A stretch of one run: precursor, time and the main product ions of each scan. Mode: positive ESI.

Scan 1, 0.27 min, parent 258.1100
104.1072 100
258.1095 26
124.9998 22
86.0968 17
184.0732 10
60.0814 8
105.1105 5
98.9843 3
140.0681 2
71.0735 2

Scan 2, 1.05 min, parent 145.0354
121.9662 100
62.9297 33
123.9644 32
103.9558 14
99.0443 9
64.9279 9
105.9540 5
71.0498 4
122.0194 4
143.0336 3
122.9697 3
127.0390 3
84.9601 2

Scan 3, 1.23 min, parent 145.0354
121.9662 100
62.9297 36
123.9643 34
103.9558 16
64.9279 12
99.0443 9
105.9540 5
122.0192 4
143.0338 4
71.0497 3
98.0604 3
122.9699 2
127.0389 2
84.9601 2

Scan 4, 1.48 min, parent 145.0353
121.9662 100
62.9297 35
123.9643 28
103.9558 16
64.9279 10
99.0443 8
105.9539 4
122.0194 4
143.0338 3
71.0498 3
84.9600 2
98.0600 2
122.9697 2

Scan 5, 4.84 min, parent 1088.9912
1088.9895 100
292.2990 2
1086.9684 1
184.0737 1

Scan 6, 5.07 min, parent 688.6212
688.6196 100
184.0736 4
292.3000 3
57.0704 2
81.0706 2
342.8751 2
69.0704 2
91.0550 2

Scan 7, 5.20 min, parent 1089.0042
1088.9896 100
1086.9689 1

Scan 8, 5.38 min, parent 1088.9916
1088.9894 100
1086.9764 1

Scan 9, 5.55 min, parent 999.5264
286.9897 100
931.5265 52
932.5299 24
112.0506 10
124.9376 7
308.9714 6
268.9789 6
933.5328 5
287.9932 5
485.2024 5
164.9299 5
304.9998 4
465.2329 3
142.9481 3
328.0168 3

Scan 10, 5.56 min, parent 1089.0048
1088.9895 100
1086.9773 1
184.0733 1

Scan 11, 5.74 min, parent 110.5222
87.0045 100
88.0046 20
96.0097 12
77.9992 12
97.0099 10
89.0024 8
86.0068 4
72.9376 4
98.0076 3

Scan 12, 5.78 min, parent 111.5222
87.0045 100
88.0046 20
77.9992 14
97.0099 12
96.0096 12
89.0025 7
72.9375 5
110.0204 4
99.0139 3
98.0075 3
90.9481 2

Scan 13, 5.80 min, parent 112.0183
87.0044 100
88.0045 38
97.0099 18
77.9991 13
89.0025 11
91.0014 11
96.0095 10
72.9376 8
98.0075 7
110.0199 3
99.0135 3
90.9480 2

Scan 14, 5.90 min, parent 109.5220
87.0045 100
77.9993 15
96.0096 11
88.0045 8
86.0069 5
97.0098 5
72.9377 4
99.0135 2
90.9481 2

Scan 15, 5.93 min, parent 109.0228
87.0045 100
77.9993 13
96.0097 11
86.0068 4
88.0046 4
72.9376 3

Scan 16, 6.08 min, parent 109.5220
87.0044 100
77.9992 13
96.0096 12
88.0045 7
86.0067 5
97.0099 3
72.9376 3

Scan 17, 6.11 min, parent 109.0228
87.0045 100
77.9992 14
96.0097 13
86.0068 6
72.9376 3
88.0043 2

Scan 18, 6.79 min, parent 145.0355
121.9662 100
62.9297 34
123.9644 28
103.9559 14
99.0444 13
64.9279 10
122.0193 9
105.9541 5
143.0340 4
71.0497 4
84.9601 4
98.0606 3
127.0388 3
70.0657 2
122.9699 2

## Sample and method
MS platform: Q Exactive Plus
Study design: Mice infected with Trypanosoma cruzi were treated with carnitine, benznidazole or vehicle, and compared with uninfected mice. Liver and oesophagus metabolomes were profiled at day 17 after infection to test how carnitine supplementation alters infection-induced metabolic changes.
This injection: run type: pooled QC; method: C8 column, positive mode, Q Exactive Plus
Data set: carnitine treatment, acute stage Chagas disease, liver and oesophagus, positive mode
